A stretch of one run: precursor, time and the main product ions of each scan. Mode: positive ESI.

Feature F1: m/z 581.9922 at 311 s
strong: [120.080 129.102 147.076 185.164 201.123 326.171 358.169 570.323]
medium: [86.097 130.049 183.113 183.147 200.138 205.097 207.112 213.159 226.119 229.118 246.144 276.169 298.139 325.678 448.248 456.279 485.236 491.262 502.299 571.325]

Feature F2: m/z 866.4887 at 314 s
strong: [866.488]
weak: [147.043 183.142 185.168]

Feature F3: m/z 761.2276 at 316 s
strong: [136.075 147.045 201.122 249.039 293.101]
medium: [111.046 129.101 147.113 148.044 183.115 197.129 211.102 229.120 244.094 250.044 253.113 257.084 275.090 279.098 411.095 446.727 447.233 449.246 469.136 503.279 622.023 754.397 754.737]

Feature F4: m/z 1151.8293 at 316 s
strong: [317.066 318.067 479.116 771.212 933.268]
medium: [147.046 179.047 293.103 308.091 317.133 319.068 429.077 480.113 772.216 773.213 934.266 935.268 936.287 955.268 1149.617]
weak: [168.074 233.050 306.070 592.133 641.220 872.989 884.486 1150.131]

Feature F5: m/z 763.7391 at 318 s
strong: [110.072 129.103 147.042 207.174 446.734 447.233 447.734 489.279 559.813]
medium: [201.123 258.151 275.091 293.100 346.715 347.216 360.710 361.207 389.220 410.745 489.779 503.273 503.775 504.288 536.808 545.813 610.843 622.031 763.741]

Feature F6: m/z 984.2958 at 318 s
strong: [147.044 167.033 275.091 293.100]
medium: [111.044 148.048 155.120 171.154 173.068 185.042 243.130 249.041 257.087 276.094 293.161 294.104 317.062 325.108 331.078 455.155 480.373 517.170 535.096 785.224 976.473 981.165 981.479 981.517]

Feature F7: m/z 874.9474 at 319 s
strong: [129.103 130.049 147.045 147.077 165.069 185.162 200.140 213.162 246.143 276.101 317.065 326.171 356.190 424.170 510.202 521.236 570.320 609.274 696.844 752.876 755.337 780.459 782.397 801.908 802.425 872.491 872.990 874.946]

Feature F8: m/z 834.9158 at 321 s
strong: [86.098 120.079 165.101 173.127 201.123 276.131 347.170 565.308 763.367]
medium: [121.084 129.100 147.040 155.080 175.118 186.121 259.105 288.199 293.101 365.207 529.268 547.280 548.275 661.823 680.320 704.383 763.862 808.384 834.916]

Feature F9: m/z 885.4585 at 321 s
strong: [110.063 120.080 129.101 130.107 147.043 177.054 183.145 216.132 230.073 293.097 293.146 310.209 317.064 331.081 339.171 375.147 425.199 472.203 541.285 585.283 587.828 587.868 662.348 754.395 762.410 866.489 882.479 883.481]

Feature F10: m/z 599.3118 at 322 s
strong: [120.079 129.101 130.064 131.080 141.065 147.110 159.083 169.058 171.077 187.142 198.086 215.136 216.098 246.178 271.137 274.110 276.169 283.171 299.133 315.130 317.146 384.226 487.354]
medium: [127.086 188.143 203.131 288.153 389.254]

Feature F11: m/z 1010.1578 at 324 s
strong: [110.070 130.065 159.090 181.107 209.101 306.119 324.127 325.130 966.379 1010.162]
medium: [120.081 129.100 132.079 155.081 175.106 185.091 233.127 317.066 318.071 318.143 319.151 639.300 901.869 967.364 991.153 991.407 991.915 1005.915]

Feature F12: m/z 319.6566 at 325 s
strong: [123.044 222.111]
medium: [124.047 137.059 165.055 223.116 236.128 293.185]
weak: [105.033 123.069]

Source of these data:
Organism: Solanum tuberosum
Acquired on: maXis Impact
Sample: strain: All Blue; method: C18 reversed-phase, positive polarity, maXis Impact; material: potato tuber; flesh color: Purple; treatment: Microwaved
Title: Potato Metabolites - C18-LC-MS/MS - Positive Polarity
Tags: Potato metabolites
